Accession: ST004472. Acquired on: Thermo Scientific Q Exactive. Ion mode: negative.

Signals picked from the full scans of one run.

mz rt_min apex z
486.124 4.25 6.1e5 1
117.019 4.25 5.9e5 -
333.091 4.25 1.6e5 1
507.272 4.26 2.4e5 -
246.992 4.26 1.3e5 -
129.092 4.27 5.4e5 1
148.040 4.27 2.7e5 -
267.090 4.28 3.8e5 1
265.075 4.28 6.1e5 1
301.982 4.28 1.9e5 -
248.979 4.28 1.9e5 -
169.007 4.28 1.3e5 -
171.004 4.28 1.3e5 -
250.976 4.29 1.1e5 -
255.052 4.29 1.7e5 -
125.946 4.29 1.5e5 -
303.979 4.29 1.5e5 -
215.014 4.30 1.7e5 -
406.437 4.31 4.0e5 -
586.124 4.31 2.0e5 1
584.126 4.31 1.5e5 1
535.117 4.31 1.2e5 -
261.034 4.32 1.3e5 -
71.013 4.32 5.4e5 -
816.531 4.33 2.6e5 1
147.066 4.33 2.0e5 -
335.108 4.33 1.1e5 -
480.117 4.33 3.4e5 -
406.901 4.33 3.3e5 -
426.184 4.33 1.6e5 -
727.195 4.33 1.2e5 -
700.693 4.33 1.1e5 2
885.294 4.34 7.7e5 1
976.270 4.34 3.9e5 -
183.066 4.34 3.5e5 -
192.066 4.34 3.1e5 -
905.280 4.34 1.4e5 -
904.281 4.34 1.3e5 -
701.694 4.34 1.2e5 2
840.530 4.34 1.8e5 -
243.027 4.34 1.1e5 -
333.110 4.35 2.8e5 1
166.018 4.35 1.4e5 -
402.137 4.36 7.4e5 -
119.017 4.36 5.5e5 -
80.916 4.36 5.0e5 -
852.319 4.36 4.4e5 1
886.795 4.36 1.6e5 -
904.783 4.36 1.2e5 1
251.037 4.36 1.9e5 -
147.032 4.36 1.6e5 -
190.970 4.36 1.5e5 -
481.121 4.36 1.2e5 -
99.009 4.37 1.5e5 -
275.981 4.37 1.1e5 -
73.029 4.37 6.8e5 -
106.041 4.37 3.6e5 -
315.096 4.37 1.6e5 -
404.150 4.38 1.3e5 -
89.024 4.38 6.3e5 -
71.013 4.38 5.6e5 -
365.246 4.38 3.8e5 -
379.136 4.38 3.6e5 -
241.030 4.38 3.2e5 -
403.140 4.38 2.3e5 -
277.122 4.38 1.2e5 -
887.292 4.39 5.8e5 1
393.277 4.39 1.9e5 -
367.243 4.39 1.7e5 -
313.099 4.39 3.8e5 -
198.954 4.39 3.8e5 -
404.134 4.39 2.6e5 1
229.057 4.39 1.3e5 -
101.669 4.39 1.1e5 -
101.061 4.40 5.0e5 -
204.043 4.40 2.4e5 -
887.794 4.40 1.2e5 -
367.165 4.40 4.1e5 1
150.056 4.40 3.0e5 -
243.046 4.40 2.4e5 -
218.103 4.41 2.5e5 -
258.921 4.41 1.2e5 -
89.024 4.41 6.2e5 -
276.978 4.41 4.1e5 1
312.908 4.41 3.5e5 1
330.918 4.41 2.5e5 -
178.051 4.41 1.8e5 -
119.017 4.42 6.1e5 -
252.941 4.42 2.3e5 -
889.292 4.42 1.3e5 -
406.417 4.42 2.3e5 -
488.169 4.42 1.1e5 -
146.024 4.43 7.4e5 -
117.019 4.43 4.3e5 -
96.970 4.43 3.6e5 -
94.980 4.43 3.3e5 -
121.040 4.43 2.7e5 -
923.267 4.44 1.4e5 -
73.029 4.45 6.6e5 -
118.030 4.45 2.3e5 -
